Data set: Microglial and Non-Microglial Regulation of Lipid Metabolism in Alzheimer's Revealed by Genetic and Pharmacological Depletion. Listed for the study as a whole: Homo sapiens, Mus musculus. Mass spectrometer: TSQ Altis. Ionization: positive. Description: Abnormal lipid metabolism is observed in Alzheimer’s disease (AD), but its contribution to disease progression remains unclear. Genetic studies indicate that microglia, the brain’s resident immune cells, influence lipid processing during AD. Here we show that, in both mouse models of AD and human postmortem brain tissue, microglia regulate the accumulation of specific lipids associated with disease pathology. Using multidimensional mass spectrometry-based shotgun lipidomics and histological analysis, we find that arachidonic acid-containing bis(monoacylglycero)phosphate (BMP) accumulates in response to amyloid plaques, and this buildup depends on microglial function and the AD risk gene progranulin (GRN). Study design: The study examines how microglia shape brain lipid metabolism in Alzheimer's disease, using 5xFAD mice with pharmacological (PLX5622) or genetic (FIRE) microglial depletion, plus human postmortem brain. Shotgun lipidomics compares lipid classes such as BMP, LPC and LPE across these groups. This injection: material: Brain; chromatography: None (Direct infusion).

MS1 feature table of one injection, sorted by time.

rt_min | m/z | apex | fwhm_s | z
0.41 | 612.3 | 2.8e5 | 5 | -
0.41 | 976.2 | 2.7e5 | 6 | -
0.41 | 873.2 | 2.7e5 | 5 | -
0.41 | 988.2 | 2.4e5 | 6 | -
0.41 | 960.9 | 2.3e5 | 10 | -
0.42 | 939.5 | 3.0e5 | 6 | -
0.42 | 622.0 | 3.0e5 | 21 | -
0.42 | 665.2 | 2.8e5 | 5 | -
0.42 | 686.0 | 2.8e5 | 5 | -
0.42 | 990.9 | 2.7e5 | 3 | -
0.42 | 664.4 | 2.7e5 | 19 | -
0.43 | 506.1 | 3.0e5 | 10 | -
0.43 | 746.1 | 2.9e5 | 4 | -
0.43 | 676.9 | 2.8e5 | 3 | -
0.43 | 923.4 | 2.7e5 | 5 | -
0.43 | 950.1 | 2.6e5 | 8 | -
0.43 | 536.0 | 2.9e5 | 15 | -
0.43 | 856.8 | 2.8e5 | 4 | -
0.43 | 715.0 | 2.7e5 | 4 | -
0.43 | 921.0 | 2.5e5 | 5 | -
0.44 | 890.4 | 3.0e5 | 9 | -
0.44 | 555.9 | 3.0e5 | 5 | -
0.44 | 893.3 | 2.7e5 | 18 | -
0.44 | 583.7 | 2.7e5 | 8 | -
0.44 | 667.8 | 2.5e5 | 10 | -
0.44 | 994.2 | 2.0e5 | 8 | -
0.45 | 677.8 | 3.0e5 | 5 | -
0.45 | 857.2 | 2.7e5 | 5 | -
0.45 | 568.0 | 2.7e5 | 9 | -
0.47 | 645.8 | 2.7e5 | 5 | -
0.47 | 864.0 | 2.7e5 | 7 | -
0.47 | 898.0 | 2.6e5 | 5 | -
0.47 | 620.2 | 2.4e5 | 8 | -
0.47 | 610.8 | 2.4e5 | 7 | -
0.48 | 646.5 | 2.1e5 | 3 | -
0.49 | 584.4 | 2.5e5 | 9 | -
0.49 | 552.5 | 2.4e5 | 5 | -
0.49 | 657.0 | 2.3e5 | 4 | -
0.49 | 555.5 | 2.5e5 | 2 | -
0.50 | 877.7 | 2.8e5 | 12 | -
0.50 | 926.6 | 2.2e5 | 6 | -
0.51 | 982.2 | 2.9e5 | 7 | -
0.51 | 663.9 | 2.3e5 | 13 | -
0.51 | 970.3 | 2.1e5 | 3 | -
0.52 | 896.0 | 3.0e5 | 4 | -
0.52 | 989.4 | 2.8e5 | 12 | -
0.52 | 996.0 | 2.6e5 | 4 | -
0.52 | 862.7 | 2.4e5 | 5 | -
0.52 | 703.5 | 2.3e5 | 4 | -
0.53 | 871.4 | 2.9e5 | 6 | -
0.53 | 686.4 | 2.7e5 | 9 | -
0.53 | 560.6 | 2.6e5 | 10 | -
0.53 | 637.9 | 2.4e5 | 3 | -
0.53 | 727.0 | 2.1e5 | 5 | -
0.54 | 558.2 | 3.0e5 | 16 | -
0.54 | 664.7 | 2.9e5 | 12 | -
0.54 | 655.0 | 2.8e5 | 8 | -
0.54 | 557.4 | 2.5e5 | 8 | -
0.54 | 936.9 | 3.1e5 | 3 | -
0.54 | 639.7 | 3.1e5 | 9 | -
0.54 | 556.0 | 2.9e5 | 10 | -
0.54 | 939.9 | 2.8e5 | 8 | -
0.54 | 976.5 | 2.7e5 | 18 | -
0.54 | 997.7 | 2.5e5 | 8 | -
0.54 | 543.7 | 2.3e5 | 4 | -
0.54 | 866.2 | 2.0e5 | 4 | -
0.54 | 990.8 | 2.0e5 | 4 | -
0.55 | 969.6 | 3.0e5 | 14 | 1
0.55 | 672.3 | 2.3e5 | 9 | -
0.55 | 506.7 | 2.1e5 | 5 | -
0.56 | 599.4 | 3.0e5 | 8 | -
0.56 | 978.8 | 3.0e5 | 8 | -
0.56 | 985.2 | 2.6e5 | 11 | -
0.56 | 923.9 | 2.5e5 | 12 | -
0.57 | 616.3 | 2.8e5 | 4 | -
0.57 | 677.0 | 2.7e5 | 4 | -
0.57 | 674.0 | 2.7e5 | 6 | -
0.57 | 720.3 | 2.7e5 | 7 | -
0.57 | 873.2 | 2.6e5 | 5 | -
0.57 | 949.6 | 2.0e5 | 5 | -
0.58 | 577.4 | 3.0e5 | 9 | -
0.58 | 864.5 | 2.9e5 | 7 | -
0.58 | 600.7 | 2.9e5 | 6 | -
0.58 | 935.3 | 2.9e5 | 15 | -
0.58 | 673.5 | 2.7e5 | 3 | -
0.58 | 540.2 | 2.5e5 | 14 | -
0.58 | 906.0 | 2.3e5 | 5 | -
0.58 | 668.2 | 2.3e5 | 3 | -
0.59 | 882.5 | 3.1e5 | 11 | -
0.59 | 956.9 | 3.0e5 | 6 | -
0.59 | 952.7 | 2.9e5 | 7 | -
0.59 | 886.1 | 2.7e5 | 4 | -
0.59 | 584.1 | 2.5e5 | 6 | -
0.59 | 916.8 | 2.8e5 | 10 | -
0.59 | 950.2 | 2.3e5 | 5 | -
0.60 | 938.2 | 3.0e5 | 13 | -
0.60 | 954.6 | 2.9e5 | 18 | -
0.60 | 969.0 | 2.8e5 | 9 | -
0.60 | 965.5 | 2.8e5 | 12 | -
0.60 | 971.7 | 2.7e5 | 12 | -
0.60 | 986.2 | 2.7e5 | 4 | -
0.60 | 616.0 | 2.6e5 | 10 | -
0.61 | 718.8 | 3.0e5 | 6 | -
0.61 | 578.4 | 2.9e5 | 7 | -
0.61 | 622.4 | 2.8e5 | 11 | -
0.61 | 506.1 | 2.6e5 | 13 | -
0.61 | 842.1 | 2.4e5 | 4 | -
0.61 | 864.7 | 2.1e5 | 4 | -
0.62 | 717.1 | 2.8e5 | 6 | -
0.62 | 987.4 | 2.8e5 | 7 | -
0.62 | 918.3 | 2.7e5 | 6 | -
0.62 | 543.2 | 2.6e5 | 12 | -
0.62 | 623.1 | 2.5e5 | 9 | -
0.62 | 560.2 | 2.5e5 | 9 | -
0.62 | 549.7 | 2.3e5 | 6 | -
0.62 | 572.9 | 2.0e5 | 4 | -
0.63 | 928.2 | 3.1e5 | 5 | -
0.63 | 720.7 | 3.0e5 | 8 | -
0.63 | 913.3 | 3.0e5 | 15 | -
0.63 | 720.1 | 2.9e5 | 10 | -
0.63 | 888.1 | 2.9e5 | 11 | 1
0.63 | 667.7 | 2.5e5 | 11 | -
0.63 | 934.8 | 2.3e5 | 7 | -
0.63 | 691.9 | 2.1e5 | 7 | -
0.64 | 909.9 | 3.0e5 | 6 | -
0.64 | 536.6 | 2.9e5 | 5 | -
0.64 | 590.4 | 2.9e5 | 16 | -
0.64 | 630.3 | 2.8e5 | 12 | -
0.64 | 959.7 | 2.8e5 | 16 | -
0.64 | 978.4 | 2.5e5 | 9 | -
0.64 | 991.3 | 2.4e5 | 10 | -
0.64 | 994.4 | 2.3e5 | 2 | -
0.64 | 716.5 | 3.1e5 | 7 | -
0.64 | 542.2 | 3.0e5 | 13 | -
0.64 | 744.2 | 3.0e5 | 8 | -
0.64 | 926.8 | 3.0e5 | 16 | -
0.64 | 638.3 | 3.0e5 | 12 | -
0.64 | 970.5 | 2.9e5 | 9 | 1
0.64 | 960.7 | 2.9e5 | 9 | -
0.64 | 598.1 | 2.9e5 | 13 | -
0.64 | 868.2 | 2.7e5 | 9 | -
0.64 | 937.9 | 2.6e5 | 7 | -
0.65 | 957.5 | 3.0e5 | 10 | -
0.65 | 658.1 | 3.0e5 | 4 | -
0.65 | 642.4 | 3.0e5 | 8 | -
0.65 | 535.9 | 2.9e5 | 6 | -
0.65 | 825.5 | 2.8e5 | 11 | -
0.65 | 919.4 | 2.8e5 | 12 | -
0.65 | 543.8 | 2.5e5 | 8 | -
0.65 | 954.1 | 2.5e5 | 9 | -
0.65 | 949.7 | 2.5e5 | 5 | -
0.66 | 698.8 | 3.0e5 | 7 | -
0.66 | 864.4 | 2.9e5 | 7 | -
0.66 | 879.8 | 2.9e5 | 7 | -
0.66 | 901.0 | 2.9e5 | 14 | -
0.66 | 870.8 | 2.8e5 | 5 | -
0.66 | 951.5 | 2.8e5 | 13 | -
0.66 | 957.9 | 2.7e5 | 10 | -
0.66 | 920.4 | 2.6e5 | 10 | -
0.66 | 555.6 | 2.5e5 | 7 | -
0.66 | 719.2 | 2.4e5 | 8 | -
0.66 | 671.7 | 2.4e5 | 12 | -
0.66 | 612.1 | 2.1e5 | 15 | -
0.66 | 668.1 | 1.6e5 | 3 | -
0.67 | 823.9 | 3.0e5 | 5 | -
0.67 | 713.4 | 2.9e5 | 13 | -
0.67 | 973.1 | 2.9e5 | 8 | -
0.67 | 893.9 | 2.9e5 | 6 | -
0.67 | 876.4 | 2.8e5 | 14 | -
0.67 | 570.8 | 2.7e5 | 4 | -
0.67 | 685.0 | 2.7e5 | 9 | -
0.67 | 717.1 | 2.7e5 | 5 | -
0.67 | 624.1 | 2.6e5 | 14 | -
0.67 | 906.9 | 2.5e5 | 9 | -
0.67 | 654.2 | 2.4e5 | 10 | -
0.67 | 861.0 | 2.3e5 | 7 | -
0.68 | 665.4 | 3.0e5 | 16 | -
0.68 | 714.3 | 3.0e5 | 10 | -
0.68 | 715.1 | 3.0e5 | 11 | -
0.68 | 641.8 | 3.0e5 | 4 | -
0.68 | 963.5 | 2.8e5 | 6 | -
0.68 | 905.6 | 2.8e5 | 8 | -
0.68 | 621.5 | 2.7e5 | 12 | -
0.68 | 587.3 | 2.7e5 | 14 | -
0.68 | 685.9 | 2.7e5 | 8 | -
0.68 | 673.7 | 2.5e5 | 8 | -
0.68 | 577.7 | 2.5e5 | 5 | -
0.68 | 726.1 | 2.5e5 | 5 | -
0.68 | 690.8 | 2.5e5 | 7 | -
0.68 | 589.6 | 2.2e5 | 5 | -
0.69 | 699.4 | 3.1e5 | 11 | -
0.69 | 592.6 | 3.0e5 | 8 | -
0.69 | 851.8 | 3.0e5 | 5 | -
0.69 | 912.7 | 3.0e5 | 4 | -
0.69 | 707.6 | 2.9e5 | 6 | -
0.69 | 918.6 | 2.9e5 | 6 | -
0.69 | 923.4 | 2.8e5 | 13 | -
0.69 | 990.6 | 2.8e5 | 11 | -
0.69 | 875.8 | 2.8e5 | 13 | -
0.69 | 902.8 | 2.7e5 | 4 | -
